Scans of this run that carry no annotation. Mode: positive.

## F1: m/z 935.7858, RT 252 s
354.1757	100
414.2343	86
226.1187	76
890.0226	63
889.5151	59
323.1693	57
453.2445	46
243.1449	41
218.1150	39
890.5234	38
415.2389	36
905.4940	32
201.0882	27
233.1311	27

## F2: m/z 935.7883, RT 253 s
354.1778	100
226.1188	94
414.2365	87
323.1736	68
889.5115	68
201.0875	64
243.1457	49
453.2460	48
355.1813	43
648.4430	39
890.5194	38
905.4832	35
906.4901	35
325.1879	34

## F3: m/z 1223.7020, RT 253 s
1223.6996	100
183.1494	49
436.2562	40
279.1347	35
323.1668	28
414.2334	28
211.1434	25
226.1176	23
204.0948	19
226.1539	19
453.2605	19
415.2330	17
784.9562	17
1162.0067	17

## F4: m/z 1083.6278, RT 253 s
244.1282	100
821.4176	31
204.0845	26
211.1447	19
473.2413	16
578.2989	16
183.1487	16
465.2146	16
245.1326	16
453.2470	15
788.4352	14
719.4016	13
956.0666	12
675.3586	12

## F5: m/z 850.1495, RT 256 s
226.1197	100
438.2338	92
439.2359	31
323.1706	30
227.1068	27
327.1626	24
101.0725	22
198.1251	22
341.1763	21
183.1489	20
355.2337	20
410.2410	19
624.3646	19
200.1395	18

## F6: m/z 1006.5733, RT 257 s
244.1299	100
504.2428	42
505.2445	11
147.0760	11
323.1688	10
245.1378	9
890.0203	8
552.3161	7
453.2443	6
226.1156	6
185.1258	6
407.1887	5
227.1051	5
905.4942	5

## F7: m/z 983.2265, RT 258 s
244.1288	100
504.2454	48
245.1320	16
354.1793	14
505.2498	13
147.0782	10
226.1199	9
211.1450	8
233.1260	8
227.1016	8
136.0751	7
323.1707	7
453.2451	7
873.5596	7

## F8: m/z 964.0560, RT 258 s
354.1764	100
226.1183	99
890.0198	59
527.3159	48
323.1687	46
889.5168	38
325.1868	37
185.1287	33
669.8774	31
648.4410	31
453.2499	31
226.1563	28
744.4295	25
243.1413	24

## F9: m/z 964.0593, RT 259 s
226.1181	100
354.1776	72
244.1306	67
890.0179	58
527.3199	46
744.4230	38
905.4886	35
784.4491	35
889.5065	34
323.1696	33
890.5068	33
197.1262	31
873.5516	30
183.1503	27

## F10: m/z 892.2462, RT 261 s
298.2128	100
185.1273	90
183.1473	49
197.1292	33
205.1174	33
157.1326	30
110.0720	26
227.1759	26
253.1943	23
413.7308	22
448.2291	22
729.4119	21
372.1550	20
280.1646	19

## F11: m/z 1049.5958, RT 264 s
204.0877	100
197.1286	98
169.1346	79
862.4815	76
138.0542	64
572.3303	63
426.2320	59
280.1621	58
298.1788	55
261.1224	54
327.2112	51
366.1385	47
136.0730	47
729.4054	46

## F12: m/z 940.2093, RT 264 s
261.1222	100
376.1870	98
233.1279	70
354.1765	49
183.1487	31
377.1897	27
234.1300	27
279.1326	25
453.2466	23
226.1166	21
436.2580	21
552.3212	19
262.1282	14
323.1747	14

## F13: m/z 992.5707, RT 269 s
572.3234	100
197.1266	92
205.1176	83
729.4009	82
280.1640	81
169.1326	73
426.2332	73
862.4820	68
608.3757	68
325.1872	67
572.8297	61
298.1773	60
448.2273	60
136.0752	60

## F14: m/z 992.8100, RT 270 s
197.1290	100
169.1333	97
205.1178	91
572.3278	85
280.1642	84
862.4753	83
608.3746	72
729.4016	71
325.1873	70
448.2287	66
396.2229	65
183.1486	64
721.4597	59
230.1141	56

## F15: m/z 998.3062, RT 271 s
197.1274	100
169.1330	63
226.1160	62
325.1851	56
998.3015	50
415.2531	47
862.4727	45
396.2253	45
204.0853	45
138.0552	43
211.1465	43
366.1360	43
721.4543	39
729.3968	39

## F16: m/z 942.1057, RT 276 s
226.1177	100
354.1758	90
183.1483	68
300.1694	50
453.2460	48
211.1432	47
280.1657	45
862.4766	43
552.3132	39
197.1281	38
169.1329	37
213.1591	37
729.4009	37
272.1751	34

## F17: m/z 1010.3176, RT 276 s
211.1432	100
226.1181	73
169.1324	56
183.1481	54
204.0850	47
572.8298	44
325.1848	43
110.0708	43
572.3217	41
426.2339	39
136.0743	38
205.1213	35
339.1979	35
197.1273	34

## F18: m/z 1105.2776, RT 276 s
226.1168	100
369.1901	84
354.1766	77
300.1695	74
453.2466	61
387.2028	51
552.3112	51
468.2584	46
211.1431	38
873.5487	38
183.1477	36
272.1767	35
648.4423	33
141.1008	33

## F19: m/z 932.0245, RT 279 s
211.1436	100
183.1479	99
226.1180	97
932.0223	85
507.2241	72
640.3699	71
753.4412	59
110.0714	53
326.2066	52
484.7866	47
199.1074	43
245.1269	42
181.0949	40
226.1531	40

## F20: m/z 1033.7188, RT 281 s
226.1172	100
354.1746	64
890.0134	58
323.1696	56
889.5171	46
183.1492	44
211.1450	43
453.2422	42
185.1269	32
205.1190	32
905.4882	31
729.4025	27
862.4778	26
890.5175	25

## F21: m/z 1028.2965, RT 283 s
226.1184	100
345.1745	61
354.1758	56
323.1708	52
890.0129	43
183.1491	35
211.1405	34
198.1232	33
282.1823	31
436.2506	31
204.0857	29
243.1430	26
572.3234	25
366.1392	25

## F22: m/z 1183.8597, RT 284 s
226.1178	100
332.1599	58
136.0755	48
159.0896	46
1065.5168	38
339.2022	38
431.2293	36
261.1228	36
233.1281	35
217.1348	34
761.3570	31
944.7784	31
245.1289	26
323.1702	26

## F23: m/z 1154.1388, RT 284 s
410.2382	100
211.1440	76
183.1485	75
268.1644	74
1072.0568	68
226.1179	68
1071.5564	55
1072.5621	51
367.2327	48
480.3148	47
169.0966	34
973.5024	33
566.3322	32
1016.5470	29

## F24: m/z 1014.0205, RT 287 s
226.1179	100
183.1484	49
354.1759	44
624.3701	42
323.1704	39
511.2863	36
355.2339	35
436.2544	33
211.1438	28
327.1672	26
697.3705	24
862.4767	21
598.3069	21
453.2435	21

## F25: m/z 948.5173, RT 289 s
226.1188	100
268.1272	53
183.1487	53
286.1396	44
244.1290	41
211.1456	37
381.2106	30
245.1274	27
507.2225	25
198.1235	25
345.1768	24
268.1643	22
436.2568	18
371.2257	17

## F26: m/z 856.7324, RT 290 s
226.1180	100
183.1483	48
211.1450	43
227.1012	37
116.0698	27
226.1561	27
268.1603	26
217.1320	25
245.1282	23
129.1017	21
367.2301	21
507.2173	20
199.1069	20
233.1350	20

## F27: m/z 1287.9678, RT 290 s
204.0871	100
226.1185	52
138.0533	48
366.1391	39
345.1792	33
410.2381	32
186.0759	31
211.1437	29
436.2580	28
274.0945	23
183.1485	20
198.1261	20
226.1488	19
340.1566	18

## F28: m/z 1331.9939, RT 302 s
226.1173	100
345.1767	63
436.2546	62
410.2406	35
211.1442	30
323.1709	30
268.1645	29
367.2296	29
183.1473	25
169.1326	18
340.1572	17
169.0976	16
453.2477	16
780.4178	15

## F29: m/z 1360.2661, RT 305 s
458.2587	100
226.1185	100
436.2529	48
893.5105	44
183.1492	44
668.4017	28
211.1436	26
323.1683	25
459.2661	24
198.1214	21
367.2300	19
408.2620	19
327.1624	18
598.2982	16

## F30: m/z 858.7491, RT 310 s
226.1173	100
183.1490	48
211.1435	28
354.1758	20
198.1243	20
340.1682	18
245.1273	16
115.0860	16
227.1166	15
436.2565	15
324.2277	13
120.0796	13
217.1344	13
129.1022	13

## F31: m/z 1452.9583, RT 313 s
226.1187	100
436.2537	53
410.2397	41
911.4990	30
183.1493	30
268.1691	29
438.2368	26
323.1734	23
367.2306	23
211.1435	22
624.3643	22
453.2443	21
1143.6379	20
363.1653	19

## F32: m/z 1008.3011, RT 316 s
226.1181	100
183.1495	41
211.1440	40
198.1254	24
436.2535	21
323.1699	20
169.1338	20
340.1623	20
245.1270	18
115.0858	18
410.2387	15
473.2383	15
268.1648	15
624.3707	14

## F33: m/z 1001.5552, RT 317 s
226.1190	100
211.1443	43
183.1489	40
323.1699	31
198.1235	25
436.2528	23
511.2869	20
115.0868	20
410.2425	17
340.1627	17
367.2318	16
566.3235	16
598.3029	15
169.0975	15

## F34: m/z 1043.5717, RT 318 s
226.1189	100
183.1503	45
436.2549	33
211.1441	28
198.1258	25
323.1707	22
340.1602	15
309.1568	14
354.1785	14
268.1654	13
624.3701	13
566.3229	13
629.3231	13
318.1437	12

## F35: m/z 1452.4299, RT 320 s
226.1176	100
436.2569	54
211.1435	35
410.2361	35
624.3670	35
566.3280	31
183.1493	27
480.3151	26
345.1795	21
367.2382	21
1143.6399	21
268.1672	20
323.1700	18
911.5017	18

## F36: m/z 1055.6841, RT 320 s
226.1188	100
211.1439	45
183.1483	41
198.1236	28
436.2567	25
453.2441	22
197.1273	21
323.1717	18
354.1743	18
227.1205	17
511.2876	16
282.1804	16
697.3683	15
169.1335	15

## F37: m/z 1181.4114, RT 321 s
226.1175	100
436.2549	47
211.1424	40
183.1506	38
268.1642	32
453.2452	31
911.4963	31
410.2366	27
367.2315	25
323.1707	25
1143.6393	24
363.1644	24
566.3260	20
198.1232	20

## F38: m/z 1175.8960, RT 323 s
226.1181	100
211.1433	46
489.2392	37
227.1031	35
911.4874	33
714.3564	29
453.2440	25
340.1901	24
340.1635	24
367.2371	23
268.1637	23
198.1234	23
410.2441	22
436.2531	22

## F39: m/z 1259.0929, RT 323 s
226.1188	100
211.1437	51
436.2546	49
268.1656	42
323.1699	40
183.1483	36
480.3196	34
410.2370	31
511.2831	30
453.2448	29
566.3265	26
624.3659	25
198.1242	25
169.0956	24

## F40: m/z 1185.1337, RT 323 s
226.1178	100
211.1436	45
436.2546	38
183.1481	38
323.1677	25
453.2446	23
340.1566	21
268.1631	21
227.1117	20
426.2413	19
911.4983	18
480.3179	18
552.3157	17
437.2140	16

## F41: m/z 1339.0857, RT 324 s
489.2375	100
714.3462	85
226.1184	83
227.1022	42
410.2381	41
367.2341	32
715.3416	29
340.1820	28
211.1425	24
452.2148	24
323.1750	23
565.2949	23
473.2335	22
198.1238	21

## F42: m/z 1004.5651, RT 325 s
226.1187	100
183.1486	46
410.2415	28
211.1459	26
453.2489	23
436.2520	22
323.1693	18
268.1625	18
340.1781	17
282.1796	17
115.0888	16
776.4615	16
198.1250	16
217.1346	16

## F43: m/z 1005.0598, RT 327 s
226.1185	100
183.1482	48
211.1421	26
198.1238	20
453.2458	20
436.2555	17
340.1610	17
233.1264	16
268.1634	16
227.1255	16
169.1319	16
323.1716	15
410.2410	13
261.1227	13

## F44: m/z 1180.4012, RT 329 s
226.1174	100
183.1489	49
211.1429	46
436.2548	35
453.2422	30
323.1666	22
198.1239	21
268.1650	21
862.4737	21
169.1347	20
1143.6453	20
227.1203	19
197.1274	19
511.2913	18

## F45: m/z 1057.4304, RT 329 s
226.1181	100
183.1491	51
211.1409	34
436.2536	28
198.1233	26
169.0975	24
115.0856	24
340.1607	24
323.1711	22
169.1360	21
339.2020	20
566.3255	19
226.1586	19
367.2291	18

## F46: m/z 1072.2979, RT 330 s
226.1184	100
183.1491	66
436.2541	56
211.1444	48
453.2456	37
624.3725	35
323.1733	32
115.0847	31
268.1657	29
354.1754	29
511.2830	26
340.1592	25
327.1680	24
309.1568	24

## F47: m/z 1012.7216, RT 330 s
226.1179	100
183.1487	23
211.1423	19
197.1283	16
436.2521	16
624.3655	15
198.1236	14
245.1315	14
410.2424	14
354.1756	13
323.1714	13
169.1328	11
340.1568	11
136.0735	11

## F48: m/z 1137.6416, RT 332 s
226.1165	100
183.1492	63
211.1439	37
323.1692	36
578.3087	34
453.2491	30
268.1660	28
624.3641	27
566.3185	26
422.2379	25
436.2568	24
169.1338	24
138.0522	22
198.1248	21

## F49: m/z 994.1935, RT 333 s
226.1175	100
183.1485	44
211.1460	35
436.2509	28
453.2451	27
339.2013	21
323.1702	19
136.0745	17
410.2365	16
493.2764	16
309.1590	15
268.1640	15
226.1557	14
294.1777	14

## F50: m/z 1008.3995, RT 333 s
226.1183	100
183.1490	42
211.1436	37
410.2404	24
198.1240	23
268.1634	22
169.0995	21
354.1774	20
115.0863	20
227.1196	19
578.3145	18
324.2290	18
323.1727	18
453.2542	17

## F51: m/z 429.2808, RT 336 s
429.2805	100
387.2341	11
245.1050	2
98.9755	2
336.3196	2
328.1947	2
342.9406	2
267.0255	2
238.9995	1
143.0316	1
316.9727	1
371.2377	1
200.9087	1
280.9511	1

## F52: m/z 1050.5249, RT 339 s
226.1172	100
183.1484	35
211.1427	34
323.1695	23
436.2548	22
354.1788	18
453.2494	16
339.2027	16
511.2851	14
408.2572	14
212.1440	13
268.1636	13
776.4550	13
327.1687	13

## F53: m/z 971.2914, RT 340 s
226.1188	100
183.1487	70
453.2505	33
211.1399	31
169.0973	29
354.1777	25
624.3616	25
436.2529	24
340.1614	24
227.1226	23
136.0772	22
261.1172	21
268.1638	20
367.2338	20

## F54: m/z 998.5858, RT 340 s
226.1186	100
211.1413	40
183.1476	35
198.1231	22
268.1690	20
227.1152	18
323.1702	17
217.1341	16
598.3133	15
327.1667	15
245.1276	14
436.2556	14
212.1442	14
716.3699	13

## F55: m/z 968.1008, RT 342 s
226.1192	100
211.1427	63
183.1472	38
198.1233	30
354.1741	23
437.2150	23
323.1745	21
136.0758	20
501.2889	18
410.2402	18
257.1237	17
197.1243	17
453.2389	16
268.1611	16

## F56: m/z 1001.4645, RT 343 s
226.1182	100
183.1490	49
211.1434	31
453.2476	24
169.1370	21
323.1706	21
110.0693	19
327.1680	19
663.4122	19
198.1213	18
245.1315	18
410.2458	18
115.0881	17
480.3202	16

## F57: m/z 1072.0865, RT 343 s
226.1183	100
211.1431	26
183.1500	23
323.1685	22
511.2749	20
227.1192	19
905.4951	19
437.2194	18
776.4722	18
472.2339	18
599.3038	17
453.2396	16
261.1286	16
354.1823	14

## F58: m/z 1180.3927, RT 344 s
226.1165	100
436.2513	37
183.1465	35
453.2466	33
367.2349	30
327.1672	30
511.2841	30
211.1458	27
697.3705	25
198.1243	24
129.1013	24
422.2347	21
226.1550	19
120.0795	19

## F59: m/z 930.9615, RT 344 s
226.1185	100
183.1478	30
211.1436	26
197.1288	26
340.1607	22
233.1254	20
268.1683	20
198.1255	17
624.3652	16
677.4011	16
383.2162	16
339.2061	14
698.3597	14
625.3792	13

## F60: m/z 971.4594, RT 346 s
226.1190	100
183.1496	58
211.1431	36
115.0872	28
169.1354	27
367.2298	23
120.0789	22
245.1267	22
624.3650	21
209.0934	20
511.2794	19
227.1204	19
830.4287	18
226.1570	18

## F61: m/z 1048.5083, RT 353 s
226.1189	100
183.1508	75
211.1427	52
198.1226	40
169.0985	33
233.1260	30
453.2506	29
624.3692	27
436.2502	25
470.2382	24
323.1722	23
354.1835	23
268.1616	21
212.1467	20

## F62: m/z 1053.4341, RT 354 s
226.1176	100
183.1492	55
211.1415	32
169.1322	32
453.2476	27
436.2526	23
354.1745	23
110.0721	22
268.1671	22
204.0873	22
309.1586	22
549.3413	22
115.0859	21
697.3661	21

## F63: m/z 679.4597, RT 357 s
679.4597	100
454.9950	2
558.0245	2
177.1384	2
437.1921	2
237.9261	2
537.0027	2
534.0211	2
562.9952	2
538.4862	2
543.9654	2
520.6180	2
348.9842	2
440.2598	2

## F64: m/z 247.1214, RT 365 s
247.1240	100
211.1038	44
229.1102	25
230.1179	21
207.1059	13
109.0517	11
200.1025	11
195.0521	10
119.0002	8
139.0418	8
124.0884	8
110.9784	8
201.0470	8
84.9586	7

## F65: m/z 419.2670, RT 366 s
265.1319	100
247.1216	55
229.1115	17
283.1427	12
266.1350	12
211.1002	10
248.1228	7
401.2553	3
419.2679	3

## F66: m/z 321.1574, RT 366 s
265.1319	100
247.1252	52
131.0011	30
283.1422	28
229.1102	25
167.0214	21
248.1207	15
149.0123	13
150.0190	11
266.1306	10
321.1538	9
303.1397	9
255.9698	9
166.9919	7

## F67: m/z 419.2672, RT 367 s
265.1316	100
247.1212	52
229.1101	17
211.1010	14
283.1414	12
266.1350	10
248.1252	5

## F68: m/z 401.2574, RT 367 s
265.1322	100
247.1212	63
229.1115	17
283.1405	13
211.1004	11
266.1366	8
248.1244	8
249.1557	5

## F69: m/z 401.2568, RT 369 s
265.1327	100
247.1207	45
229.1130	14
211.1006	12
283.1408	9
266.1363	6
248.1242	5

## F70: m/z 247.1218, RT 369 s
229.1097	100
247.1188	85
211.0994	53
190.9595	18
109.0283	15
231.1493	15
98.9882	15
208.9709	14
181.0530	13
230.1059	13
212.1004	13
166.8655	12
245.0960	12
121.0876	12

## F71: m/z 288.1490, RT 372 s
265.1327	100
247.1230	51
229.1141	31
211.1015	19
266.1314	17
248.1222	11
283.1411	11
100.9909	9
243.0661	6
179.0224	5
167.1412	5
107.0875	5
135.0447	4
212.0909	4

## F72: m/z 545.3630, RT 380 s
545.3665	100
184.0744	17
483.2457	7
503.3147	3
484.2529	3
146.9811	2
485.2532	2
125.0006	1
542.3169	1
390.1731	1
337.2693	1
192.9469	1
487.2303	1
524.5708	1

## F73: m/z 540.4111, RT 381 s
483.2455	100
184.0728	20
157.1227	17
484.2455	16
481.1469	14
337.2690	13
468.2059	12
216.9989	9
104.1117	9
164.9973	9
337.1076	8
433.0946	8
146.9837	7
319.9862	7

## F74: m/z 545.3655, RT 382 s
545.3660	100
184.0726	15
449.1941	3
483.2585	2
337.2695	2
485.2488	2
209.0531	2
107.0899	2
262.9326	1
445.6628	1
86.0915	1
503.3232	1
187.0261	1
110.0198	1

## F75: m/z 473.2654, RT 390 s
433.2316	100
313.2728	48
195.0090	16
190.9671	16
415.2172	14
364.9713	11
467.2155	11
279.1697	8
120.9711	8
420.1964	7
104.1106	7
318.9408	7
273.1453	7
288.9604	7

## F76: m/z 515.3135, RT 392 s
459.2461	100
104.1075	36
313.2729	33
146.9823	21
478.3288	10
460.2530	10
86.0983	5
216.9778	5
415.2157	5
467.2071	4
419.2543	4
184.0793	3
314.2789	3
105.1100	3

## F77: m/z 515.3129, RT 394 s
459.2453	100
146.9820	19
104.1075	17
313.2735	16
474.7368	5
479.3253	5
212.0516	5
478.3337	4
460.2356	4
338.1024	4
201.0137	4
352.6589	4
463.9134	3
109.1038	3

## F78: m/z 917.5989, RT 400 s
339.2882	100
480.3095	63
438.2994	52
462.2989	25
340.2935	21
481.3116	21
266.2828	15
420.2842	15
216.0625	14
482.2538	12
463.2991	12
439.3051	11
284.2928	10
419.2518	8

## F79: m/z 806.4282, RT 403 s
341.3058	100
560.3349	84
561.3387	30
342.3066	24
542.3242	18
140.0710	12
220.0359	10
590.3436	7
122.0597	7
543.3270	7
591.3577	6
170.0834	6
152.0697	6
608.3510	6

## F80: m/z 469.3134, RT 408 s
327.2892	100
328.2929	39
296.2981	28
294.3033	18
312.3155	11
155.0094	10
407.2531	7
292.3051	5
190.9635	5
98.9829	5
459.2189	4
258.0982	4
192.9929	4
125.1299	4

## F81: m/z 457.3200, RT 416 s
275.1529	100
293.1640	42
257.1424	21
239.1319	15
276.1560	12
294.1683	7
277.1855	7
311.1732	6

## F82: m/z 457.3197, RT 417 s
275.1532	100
293.1640	44
257.1435	25
239.1315	12
276.1562	11
277.1856	7
294.1654	6
311.1718	5

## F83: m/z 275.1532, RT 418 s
275.1526	100
257.1419	29
239.1320	25
258.1440	3
223.1572	3
194.9510	2
225.1248	1
205.0787	1
259.1759	1
141.0251	1
257.1929	1
240.1365	1
129.0275	1
175.9792	1

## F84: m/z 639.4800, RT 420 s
275.1531	100
293.1646	55
257.1405	20
276.1575	18
457.3192	14
239.1333	14
294.1634	11
277.1835	7
475.3329	5
486.2222	4
295.1702	4
157.1218	4
439.3065	4
311.1730	4

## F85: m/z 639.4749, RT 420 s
275.1530	100
293.1621	41
239.1297	14
276.1552	12
257.1380	9
157.1201	7
461.2604	5
294.1657	5
458.3243	5
462.2613	3
486.2328	3

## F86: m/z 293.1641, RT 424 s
275.1517	100
293.1638	31
257.1466	22
276.1597	18
190.9661	17
239.1299	16
258.1437	13
228.9788	10
174.9861	8
136.9263	7
240.1346	7
191.1185	6
216.0065	5
217.1993	5

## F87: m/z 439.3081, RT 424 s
275.1516	100
293.1647	29
239.1331	19
257.1409	13
266.2825	12
276.1488	6
437.1845	6
311.1743	5
137.1348	5
239.1606	5
212.0791	5
213.9710	5
206.8828	4
222.9986	4

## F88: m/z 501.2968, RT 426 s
461.2631	100
341.3054	52
477.2259	31
495.2378	25
308.9449	17
443.2522	15
459.2187	12
364.9704	10
228.9781	9
195.0032	9
478.2350	8
190.9620	8
326.9589	7
290.9357	7

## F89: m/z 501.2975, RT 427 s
461.2626	100
341.3032	50
477.2270	36
308.9456	21
495.2382	19
443.2489	17
342.3069	12
364.9684	12
190.9625	11
459.2146	10
195.0045	10
496.2444	9
210.9692	9
462.2687	8

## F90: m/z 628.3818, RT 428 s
341.3036	100
154.0852	28
574.3482	25
342.3090	25
234.0511	25
556.3414	12
136.0766	11
172.0952	9
308.0858	8
575.3503	8
557.3416	7
190.1088	4

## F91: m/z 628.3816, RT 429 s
341.3062	100
574.3479	38
136.0748	27
154.0860	24
342.3045	21
172.0963	17
234.0531	17
575.3527	12
556.3362	7
557.3417	7
308.1032	6
343.3070	5
290.0812	5
216.0666	3

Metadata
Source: Homo sapiens
Mass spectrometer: maXis
Study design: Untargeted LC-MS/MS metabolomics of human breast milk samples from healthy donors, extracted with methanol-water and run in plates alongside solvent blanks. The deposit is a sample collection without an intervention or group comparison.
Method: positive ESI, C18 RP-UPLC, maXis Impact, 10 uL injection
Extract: methanol-water (4:1)
Material: breast milk
Clinical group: healthy
Accession: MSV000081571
